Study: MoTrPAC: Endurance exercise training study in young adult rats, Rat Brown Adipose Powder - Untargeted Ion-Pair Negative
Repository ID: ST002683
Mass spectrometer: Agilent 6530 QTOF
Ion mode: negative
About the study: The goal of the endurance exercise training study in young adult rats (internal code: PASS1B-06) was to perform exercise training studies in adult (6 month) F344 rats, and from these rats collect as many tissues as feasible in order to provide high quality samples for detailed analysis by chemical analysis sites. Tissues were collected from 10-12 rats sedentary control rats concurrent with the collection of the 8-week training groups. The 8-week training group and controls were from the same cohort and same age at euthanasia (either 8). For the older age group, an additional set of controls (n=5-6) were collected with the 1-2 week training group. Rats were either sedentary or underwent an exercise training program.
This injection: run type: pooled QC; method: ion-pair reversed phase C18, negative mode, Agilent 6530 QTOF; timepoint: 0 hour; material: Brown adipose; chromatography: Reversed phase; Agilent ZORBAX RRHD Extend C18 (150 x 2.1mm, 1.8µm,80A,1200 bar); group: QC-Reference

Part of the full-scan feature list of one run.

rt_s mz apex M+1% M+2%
469 510.949 1.9e3 - -
470 376.208 1.8e3 - -
474 237.951 2.5e3 - -
475 337.045 5.1e3 - -
475 386.025 3.1e3 - -
475 993.084 2.1e3 - -
476 669.047 6.1e3 34 -
476 492.986 5.4e3 16 -
476 405.032 4.7e3 - -
476 427.013 4.6e3 23 -
476 420.999 4.2e3 - -
476 429.988 4.1e3 - -
476 422.955 3.9e3 - -
476 754.025 3.2e3 - -
476 423.971 2.4e3 - -
476 503.000 2.2e3 - -
476 662.939 2.1e3 - -
477 486.966 3.9e3 14 -
477 577.962 2.5e3 - -
477 656.921 2.0e3 - -
478 1037.930 2.8e3 - -
478 326.194 2.7e3 - -
478 955.971 2.0e3 - -
480 161.914 4.6e3 - -
482 671.076 3.1e3 - -
483 432.017 6.6e3 19 -
483 222.952 4.2e3 - -
483 695.088 3.7e3 49 -
483 410.035 2.9e3 - -
483 446.965 2.0e3 - -
483 516.993 2.0e3 - -
483 376.120 2.0e3 - -
484 710.098 6.8e3 32 -
484 725.109 2.2e3 39 -
484 732.081 2.1e3 - -
485 447.028 5.9e3 - -
489 243.900 3.4e3 - -
492 571.854 2.4e3 - -
496 395.882 2.0e3 - -
497 565.837 2.2e3 - -
497 735.792 1.9e3 - -
498 650.815 2.2e3 - -
500 401.899 2.5e3 - -
500 480.860 2.3e3 - -
502 486.876 2.8e3 - -
503 231.944 2.5e3 - -
504 358.198 3.3e3 - -
512 600.988 5.0e3 - -
512 685.965 3.0e3 - -
513 1055.202 6.2e3 28 -
513 794.060 6.1e3 29 -
513 510.061 5.7e3 27 -
513 1078.132 5.0e3 44 20
513 707.136 3.9e3 - -
513 730.120 3.6e3 - -
513 360.073 3.6e3 - -
513 793.043 3.0e3 - -
513 815.028 2.7e3 - -
513 737.084 2.6e3 - -
513 970.034 2.5e3 - -
513 300.108 2.4e3 - -
513 453.016 2.1e3 - -
513 443.985 1.9e3 - -
513 611.004 1.9e3 - -
514 318.029 7.4e3 24 -
514 565.167 7.0e3 26 -
514 513.037 5.5e3 28 -
514 444.026 5.4e3 15 -
514 303.081 5.1e3 - -
514 504.045 5.0e3 20 -
514 368.038 4.1e3 18 -
514 1169.122 4.0e3 52 -
514 1077.184 3.3e3 - -
514 1163.102 3.3e3 46 -
514 879.038 3.2e3 - -
514 461.996 3.2e3 - -
514 526.028 3.0e3 26 -
514 594.972 3.0e3 19 -
514 450.041 3.0e3 23 -
514 507.019 2.9e3 - -
514 816.040 2.7e3 39 -
514 791.086 2.5e3 30 -
514 813.071 2.4e3 35 -
514 532.043 2.4e3 24 -
514 464.973 2.4e3 - -
514 78.959 2.3e3 - -
514 964.016 2.2e3 - -
514 1162.089 1.8e3 - -
515 885.056 5.1e3 31 -
515 1011.310 3.3e3 50 -
515 535.019 2.3e3 21 -
515 529.002 2.3e3 - -
515 530.960 2.2e3 - -
516 509.994 4.4e3 - -
517 132.924 2.7e3 - -
517 679.950 2.1e3 - -
517 517.015 1.9e3 - -
518 130.944 7.0e3 16 -
518 161.913 6.1e3 - -
519 115.921 2.6e3 - -
519 230.869 1.9e3 - -
520 309.113 2.1e3 - -
523 465.987 1.8e3 - -
524 480.859 1.9e3 - -
528 243.899 2.3e3 - -
529 305.023 1.9e3 - -
530 401.898 2.7e3 - -
530 254.982 1.9e3 - -
532 383.984 2.5e3 - -
534 280.159 3.1e3 - -
537 225.926 7.7e3 - -
537 735.792 1.9e3 - -
538 486.877 2.4e3 - -
538 565.836 2.3e3 - -
538 650.815 2.2e3 - -
539 571.854 2.6e3 - -
539 316.921 2.4e3 - -
540 245.034 3.0e3 - -
541 328.046 4.6e3 - -
542 980.186 3.6e3 46 -
543 677.090 3.0e3 39 -
544 958.206 5.4e3 52 26
544 740.085 4.8e3 45 -
544 844.359 3.1e3 55 32
544 305.069 3.0e3 - -
544 733.050 2.8e3 - -
544 950.194 2.0e3 81 -
544 735.068 1.9e3 - -
545 667.065 5.9e3 29 47
545 939.204 2.2e3 94 -
545 928.212 2.0e3 100 -
545 961.192 1.8e3 62 -
545 641.108 1.8e3 70 -
546 756.051 3.5e3 32 23
546 762.068 3.3e3 - -
546 671.074 2.9e3 - -
547 734.067 4.0e3 - -
547 661.129 2.8e3 - -
547 773.198 2.6e3 52 29
548 841.027 2.1e3 - -
548 1166.274 2.1e3 45 -
549 576.106 3.6e3 - -
549 847.046 2.6e3 - -
549 395.088 2.4e3 - -
551 117.019 4.0e3 - -
551 338.067 2.8e3 - -
551 214.988 2.2e3 - -
551 201.997 2.1e3 - -
551 221.005 1.9e3 - -
551 223.979 1.9e3 - -
551 257.028 1.8e3 - -
553 304.062 2.4e3 - -
553 735.792 1.9e3 - -
554 352.245 2.1e3 - -
555 651.117 4.5e3 24 -
555 799.090 3.9e3 - -
555 862.152 3.4e3 41 -
555 536.069 3.2e3 21 -
555 736.096 2.2e3 - -
555 821.072 2.2e3 42 -
555 840.170 1.9e3 - -
555 730.077 1.8e3 - -
557 650.815 1.9e3 - -
558 231.943 2.8e3 - -
559 571.854 2.5e3 - -
559 656.832 1.8e3 - -
560 614.143 3.2e3 32 -
560 486.876 3.0e3 - -
560 698.116 2.0e3 - -
562 604.070 6.0e3 25 -
562 841.962 2.9e3 34 -
562 883.238 2.0e3 48 -
562 926.939 2.0e3 - -
563 1175.067 5.7e3 31 13
563 650.029 4.8e3 27 -
563 756.985 4.7e3 25 -
563 1197.049 2.6e3 37 -
563 750.967 2.3e3 - -
563 669.032 1.9e3 31 -
564 665.990 3.4e3 29 -
564 705.999 2.3e3 - -
564 622.068 2.2e3 - -
566 707.017 6.9e3 22 11
566 882.989 4.2e3 28 -
566 704.042 2.8e3 38 -
566 967.966 2.5e3 31 -
566 644.029 1.9e3 - -
567 791.995 3.3e3 27 -
567 710.058 3.1e3 28 -
567 924.268 2.9e3 39 -
567 876.972 1.9e3 - -
567 1052.943 1.8e3 44 -
568 386.034 4.3e3 - -
568 535.037 3.9e3 21 -
570 259.018 2.5e3 - -
570 112.986 2.1e3 - -
571 174.041 3.3e3 - -
572 381.009 2.6e3 - -
573 219.978 3.6e3 - -
573 656.831 3.2e3 - -
